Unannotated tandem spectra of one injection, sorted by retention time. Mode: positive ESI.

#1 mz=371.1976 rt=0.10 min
57.0732 3
59.0625 100
59.0890 2
88.1123 4
89.1170 2
95.0843 2
101.0683 4
111.0459 6
123.1193 2
128.9499 5
129.0539 22
147.0704 3
166.9500 3
199.1396 3
211.0673 2
221.1201 3
236.9325 4
241.1769 3
244.9267 6
250.9457 2
259.1896 8
259.2029 2
266.9976 5
268.2629 4
268.9760 22
292.8881 4
311.3068 4
326.9299 6
353.2449 10
353.3113 3
354.2105 3
354.2410 4
354.3482 8
354.3777 16
355.2220 4
371.2011 97

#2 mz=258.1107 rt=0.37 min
82.9899 6
86.0945 2
86.1016 6
93.9423 38
104.1056 32
112.8957 2
114.8913 7
116.8891 6
124.9915 4
125.0042 17
140.0689 4
163.1051 4
176.0095 64
176.0307 3
176.0401 5
176.0588 27
176.0688 14
181.0794 7
181.0905 23
184.0703 20
197.9751 2
198.8638 2
205.1222 7
216.1532 10
216.8281 5
223.0963 36
240.1577 3
241.1101 8
258.1126 100

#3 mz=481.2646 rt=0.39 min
112.8954 2
120.9657 2
136.9395 100
202.9691 7
218.9428 77
234.9175 23
284.8023 1
284.9721 8
300.9470 80
307.0117 2
308.8503 2
316.9217 90
317.1151 1
382.9488 20
398.9243 14
444.9129 2

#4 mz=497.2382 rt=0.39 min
136.9399 34
202.9706 1
218.9433 25
234.9175 18
300.9463 11
316.9208 37
317.9236 1
332.8941 9
398.9236 14
414.8962 3
495.6595 1
497.2368 100

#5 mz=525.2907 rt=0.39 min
112.8956 64
114.8924 79
136.9382 37
136.9718 13
166.9486 12
196.9966 15
202.9689 17
260.9309 17
262.9245 37
263.0376 15
268.8349 48
270.8217 12
270.8355 27
278.9003 100
278.9533 15
292.8786 43
294.8743 30
300.9484 28
307.0120 19
308.8506 12
316.9145 14
316.9354 13
332.8985 14
344.9797 16
345.0497 14
345.1442 12
360.8962 18
360.9647 49
426.7654 25
426.7924 14
427.0564 21
427.1261 12
442.9109 77
443.0478 25
443.0975 12
443.9255 33

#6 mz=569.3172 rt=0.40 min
112.8964 7
114.8938 7
136.9404 11
166.9543 7
206.9943 5
218.9344 4
218.9462 4
234.9189 8
268.8351 4
284.8080 3
286.8021 4
291.0453 9
292.8762 10
293.8902 5
294.8705 9
306.9164 4
307.0145 100
310.8553 6
316.9235 6
322.8958 5
330.9680 6
332.8956 8
372.9699 3
373.0967 5
389.0140 17
389.0482 6
405.0038 6
470.7768 3
470.9044 4
470.9875 4
471.0202 36
471.0683 3
471.8727 5
486.9980 19
508.9276 4
509.0629 6

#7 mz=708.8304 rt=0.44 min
136.9399 17
166.9498 4
176.8737 5
218.9429 12
234.9188 45
294.8668 3
300.9591 2
307.0118 2
308.8521 2
310.8486 3
316.9208 56
318.9196 4
330.9596 4
332.8958 57
346.9301 2
348.9342 5
414.7924 2
414.9014 47
430.8684 10
511.0399 3
512.7870 6
512.8760 78
528.8291 4
528.8558 11
528.9141 4
542.8970 3
544.8835 4
608.7584 3
608.9020 2
610.7436 7
610.7985 3
610.8533 100
610.9935 3
626.8318 3
648.8715 3

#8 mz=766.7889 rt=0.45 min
112.8949 5
136.9392 8
160.9047 4
176.8753 4
210.8677 6
218.9415 8
234.9168 11
270.8329 4
292.8773 53
293.0805 4
294.8653 4
308.8506 22
316.9199 14
324.9064 4
332.8952 7
334.8873 5
390.8433 5
398.9246 4
414.9005 8
422.9077 3
472.8585 33
488.8359 30
496.9062 4
570.7430 6
570.8330 44
586.8015 35
586.9288 5
594.8978 4
668.7378 9
668.8131 34
668.8743 9
668.9626 4
668.9921 8
706.7729 5
706.8348 4
766.7962 100

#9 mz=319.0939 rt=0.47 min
94.9298 13
122.9245 4
136.9398 66
138.9373 100
138.9927 3
160.9032 4
176.8757 3
176.9354 2
218.9429 31
220.9027 8
220.9417 51
221.0362 8
233.0370 11
234.9185 10
236.9157 31
237.0968 3
274.9106 25

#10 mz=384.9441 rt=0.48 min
112.8945 15
114.8920 22
122.9228 22
136.9408 100
138.9382 89
160.8995 21
176.8730 13
202.9660 21
204.9668 23
218.9469 42
220.9436 54
221.0268 14
242.7980 11
284.8048 12
284.9734 26
285.0515 27
286.7979 34
286.9344 37
286.9682 33
287.0451 31
287.0752 14
294.9816 13
296.9848 13
300.9555 29
302.9038 36
302.9474 50
303.0348 24
303.0616 19
303.1006 44
303.1323 54
316.9255 20
325.0706 22
325.1353 20
340.7772 13
347.0205 34
367.9921 19

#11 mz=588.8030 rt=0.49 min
112.8966 16
114.8924 32
136.9422 23
160.9011 10
176.8752 57
178.8726 24
212.8717 14
218.9356 10
234.9209 12
243.0186 15
283.0517 19
292.8763 38
294.8769 42
294.9310 34
308.8501 15
310.8526 44
316.9224 21
332.8102 15
332.8890 17
334.8925 15
390.8547 10
392.8584 12
392.8945 39
392.9177 23
425.1429 68
430.8045 15
490.8093 22
490.8362 74
490.8911 23
512.9321 11
526.8829 11
528.7737 31
528.7891 9
529.1661 11
544.8112 35
588.7957 100

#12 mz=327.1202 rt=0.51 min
59.0615 1
88.1095 1
98.9838 6
109.1026 1
112.8956 2
114.8896 2
136.9393 1
139.0131 1
152.0556 1
153.0688 2
160.9002 1
162.9047 1
174.9865 1
195.1027 1
197.0606 1
211.0777 1
215.0231 3
229.1384 3
233.0306 1
245.0358 4
245.1096 3
251.0010 3
251.0482 2
253.0829 3
266.9190 1
267.0765 6
267.0933 1
267.1230 1
291.2000 2
291.2222 1
292.1870 1
309.1499 1
309.2417 1
310.1746 1
310.2239 1
327.1224 100

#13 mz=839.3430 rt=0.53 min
425.1369 52
451.7297 1
453.1678 100
839.3443 14

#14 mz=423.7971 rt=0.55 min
94.9283 17
221.1553 91
307.9036 23
326.2069 8
346.0332 13
347.0128 100
371.2693 34
388.1233 9
389.2836 26
406.2611 35

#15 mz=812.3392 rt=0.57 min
425.1365 100
426.1406 100
453.1671 3
454.1694 3

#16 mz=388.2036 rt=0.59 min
69.0343 3
77.0376 1
78.0413 1
85.0275 1
93.0701 2
94.0738 2
105.0699 100
106.0732 59
111.0456 2
119.0486 4
120.0506 1
121.0641 18
122.0679 11
127.0386 1
129.0543 5
130.0615 1
147.0655 5
148.0712 2
259.1974 1
264.0974 1
267.1223 6
268.1276 8
281.1049 3
282.1053 4
293.1745 1
307.1912 1
335.2571 2
353.2104 1
353.2304 1
353.2511 2
353.2837 1
370.1787 4
371.2327 5
371.3190 2

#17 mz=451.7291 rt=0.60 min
119.0831 3
135.1153 2
159.1117 5
173.1320 3
175.1458 2
179.1480 1
185.1261 4
272.2106 11
283.1905 1
323.2689 23
341.2932 10
354.0817 3
373.2617 5
381.2679 13
387.3260 5
397.3130 3
398.3082 5
398.3180 8
399.3102 3
405.3374 13
413.9458 2
415.2879 5
415.3028 3
415.3260 19
416.3170 100
416.3428 2
417.2490 2
433.2976 5
433.3372 3
434.1485 3
434.3029 2
434.3262 14
434.3420 21
435.3157 15

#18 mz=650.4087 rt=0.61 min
119.0853 3
135.0786 1
203.1448 1
219.1743 48
281.1447 1
387.1900 1
415.2133 11
432.2322 1
453.1624 2
454.1724 9
456.1724 1
650.4064 100

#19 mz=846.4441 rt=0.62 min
119.0853 12
135.0801 4
281.1393 10
295.1180 3
397.2021 3
413.8954 1
415.2126 100
432.2394 55
846.4465 22

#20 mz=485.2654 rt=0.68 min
71.0608 31
284.1810 1
325.0859 1
413.3348 1
425.1454 1
431.3497 1
432.3206 1
432.3662 1
441.3417 1
449.3669 1
450.3406 1
450.3598 1
467.3720 2
468.3380 1
468.3616 1
485.2633 100

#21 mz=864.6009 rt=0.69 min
119.0862 11
135.0804 5
281.1331 4
282.1292 5
295.1114 4
297.1277 9
298.1432 8
415.2127 100
416.2117 41
416.2393 5
417.2251 33
432.2402 42
432.2794 10
433.2458 55
437.1921 13
438.2008 8
449.2012 20
449.2286 21
449.2787 15
450.1720 15
450.2189 15
450.2612 26
450.2780 7
450.3465 4
451.1578 11
451.2133 4
453.1684 91
454.1648 40
456.1696 7
586.2383 4
640.3058 12
804.3147 4
805.0774 6
828.3770 5
847.5160 6
847.5859 8

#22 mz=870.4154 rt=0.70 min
453.1690 21
454.1728 42
455.1703 100
456.1724 81

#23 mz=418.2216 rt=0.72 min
91.0556 1
105.0676 1
107.0854 1
108.0892 1
117.0689 1
118.0739 1
119.0846 32
120.0884 32
121.0926 10
122.0946 2
133.0647 2
134.0681 1
135.0793 4
136.0833 4
137.0865 2
138.0848 1
147.1183 1
158.1037 1
231.1059 1
236.1466 1
249.1104 2
267.1270 2
281.1330 1
282.1353 1
283.1481 2
284.1481 2
298.1300 1
341.2228 1
383.2340 2
383.2730 1
383.3082 1
400.2130 1
400.2636 1
401.1761 1
401.3025 1
418.2199 100

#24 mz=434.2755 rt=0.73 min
69.0343 1
107.0845 3
108.0884 2
119.0851 42
120.0882 28
121.0916 8
129.0537 2
133.0636 2
135.0795 17
136.0827 13
137.0854 4
147.0638 2
281.1362 3
282.1418 6
283.1432 9
296.1198 1
297.1229 2
399.2074 3
416.2155 5
417.2187 100

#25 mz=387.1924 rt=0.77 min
83.0502 2
105.0706 4
121.0640 1
175.0149 28
227.0453 3
231.0775 5
258.0592 1
275.0676 8
313.1213 5
314.1245 15
331.1313 88
369.2021 1
370.1882 22
387.1949 100

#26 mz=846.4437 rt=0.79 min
119.0858 8
135.0806 2
281.1400 7
295.1194 1
397.2014 2
415.2139 100
432.2409 30
846.4506 18

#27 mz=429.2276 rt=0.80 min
59.0621 9
83.0492 6
91.0574 2
103.0376 4
105.0684 6
111.0473 2
117.0706 3
119.0846 71
129.0531 3
131.0885 2
133.0650 4
133.0998 66
135.0779 10
147.0797 2
149.0936 8
175.0163 4
190.1594 2
206.1591 2
224.1754 2
257.0559 7
263.1686 2
279.1360 2
281.1452 3
295.1174 3
295.1552 3
295.1779 3
309.1671 2
313.1237 84
313.2192 3
314.1654 2
368.9992 5
369.1823 100
394.2993 6
411.2953 8
411.3198 5
412.3125 2

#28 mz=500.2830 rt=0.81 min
86.0716 26
88.1133 5
119.0799 4
132.1369 12
133.0865 4
163.1459 6
177.1172 7
179.1400 5
187.1498 4
205.1543 12
223.1692 32
249.1849 5
261.2135 7
277.2046 7
277.2290 5
279.2340 14
281.2551 4
297.2375 9
371.2294 6
387.3293 9
401.3344 14
401.3554 6
405.3333 13
411.3245 9
419.3504 5
423.3537 24
429.3324 25
429.3517 5
447.3215 7
447.3505 47
465.3098 4
465.3598 82
482.3305 6
483.2369 10
483.3663 98
500.2823 100

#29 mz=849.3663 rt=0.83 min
119.0847 2
120.0885 1
415.2138 7
416.2137 14
417.2167 14
418.2221 8
432.2350 2
433.2411 5
434.2469 5
435.1621 100
435.2439 3
437.1915 33
453.1661 15
849.3786 39

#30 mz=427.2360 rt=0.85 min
59.0626 20
133.0855 1
344.9877 1
391.3232 2
409.3172 1
410.3084 2
427.2344 100

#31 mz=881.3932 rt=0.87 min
437.2076 1
438.1935 3
453.1686 33
465.2206 1
466.1797 2
466.2264 1
467.1845 100
467.2555 2
467.2756 1
467.3095 2
467.3467 1
485.1562 1
495.2060 2
495.2341 2
497.2192 2
821.1701 2
845.3252 1
881.3959 42

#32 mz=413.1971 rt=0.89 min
59.0609 4
81.0358 1
83.0469 1
105.0711 5
107.0874 2
111.0425 4
115.0753 18
119.0841 6
129.0555 3
133.0631 68
135.0796 2
151.0761 2
189.0916 1
199.1095 1
261.0975 2
263.1290 19
279.1230 59
299.1540 2
301.1344 1
313.2796 1
331.1662 1
335.1645 1
353.0264 3
353.2032 2
354.2409 1
359.3015 2
377.3009 1
378.2901 2
395.1770 2
395.1951 5
395.2621 2
395.2935 1
395.3130 6
396.3063 2
396.3499 1
413.1989 100

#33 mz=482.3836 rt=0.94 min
145.1001 3
161.1306 3
175.1483 3
177.1288 3
187.1492 3
205.1555 3
223.1701 3
257.2309 3
275.2386 3
277.2178 5
279.2294 12
279.2434 3
289.2678 3
291.2379 3
303.2468 5
305.2525 3
313.2592 3
315.2361 11
327.2286 4
331.2661 7
333.2707 3
363.3239 4
369.3195 4
381.2321 3
383.3333 3
387.3285 11
393.3119 5
401.3442 23
405.3430 7
411.3266 33
419.3558 11
422.2257 9
429.3371 71
447.3508 100
465.3589 100
482.3845 44

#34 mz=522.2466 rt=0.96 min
105.0702 3
119.0496 1
260.9918 5
265.1077 2
337.0245 9
385.1661 4
393.0865 36
449.1503 100
466.1809 2
505.2182 28
522.2411 31

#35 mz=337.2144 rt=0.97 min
59.0626 54
107.0856 1
133.0663 3
144.0947 1
147.1143 1
159.1185 3
187.1125 1
193.1630 1
214.9544 1
216.9496 1
279.0887 2
279.1012 2
291.1912 1
319.1148 1
319.2316 3
319.2542 2
320.2858 1
337.2125 100

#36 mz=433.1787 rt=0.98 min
69.0342 1
107.0869 2
108.0885 1
119.0854 34
120.0886 18
129.0552 1
133.0639 4
134.0667 2
135.0805 13
136.0837 7
147.0636 2
281.1402 6
282.1425 11
351.0972 2
351.1134 1
392.1643 1
398.1998 1
415.2144 3
415.3640 1
416.2169 100
433.1753 9

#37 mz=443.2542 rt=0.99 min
59.0625 24
74.0936 1
119.0870 2
133.0625 1
147.1177 2
301.1426 1
360.9572 1
361.3450 1
371.3170 1
383.1568 1
389.3439 12
398.2037 1
407.3414 1
407.3563 4
408.3399 1
425.3485 2
425.3685 2
426.3676 1
443.2528 100

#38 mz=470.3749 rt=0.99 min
86.0961 3
88.1117 11
89.0603 3
102.1308 8
104.1089 6
105.1113 4
113.0609 3
125.0012 5
133.0858 6
137.1311 4
175.1386 5
184.0736 34
185.0785 20
186.0762 18
259.2263 6
291.2291 3
291.2664 4
291.2784 7
319.2623 4
327.1983 7
371.3398 14
375.3299 4
389.3490 58
398.3544 4
399.3348 13
407.3536 12
416.3677 9
417.3404 60
429.2304 4
434.3707 4
435.3443 67
452.3206 9
452.3572 5
453.2473 5
453.3503 85
470.3729 100

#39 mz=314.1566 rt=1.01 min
65.0395 2
66.0471 1
71.0932 1
88.1094 1
91.0550 83
92.0567 55
93.0732 2
97.1092 1
109.1060 1
121.0250 2
121.0984 2
123.1181 1
127.1135 2
135.1196 3
137.1354 1
147.1175 2
149.0232 100
149.1291 3
150.0266 71
151.1459 1
163.1486 2
181.0939 1
191.1871 2
195.1299 2
205.0868 19
206.0905 28
233.2272 2
239.0841 1
240.0715 9
243.2117 4
261.2185 6
279.2316 29
297.1381 1
297.1860 2
297.2028 5
297.2422 27

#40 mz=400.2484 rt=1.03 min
83.0495 2
88.0775 3
88.1134 100
102.1294 2
105.0673 1
119.0843 11
120.0970 1
133.0650 43
142.0774 2
151.0759 2
157.0982 6
159.1174 20
161.1303 2
169.1001 10
187.1097 34
231.1054 1
233.1177 63
237.1663 2
239.1282 5
249.1156 3
299.1496 2
317.1190 1
318.1196 2
333.2448 3
337.1849 6
340.2239 1
344.1411 4
347.2965 2
351.2556 3
365.2701 1
365.3154 5
383.1849 17
383.2793 4
383.3036 3
383.3297 2
400.2497 65

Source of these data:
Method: reversed-phase LC-MS positive mode QTOF
Run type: pooled QC
Dataset: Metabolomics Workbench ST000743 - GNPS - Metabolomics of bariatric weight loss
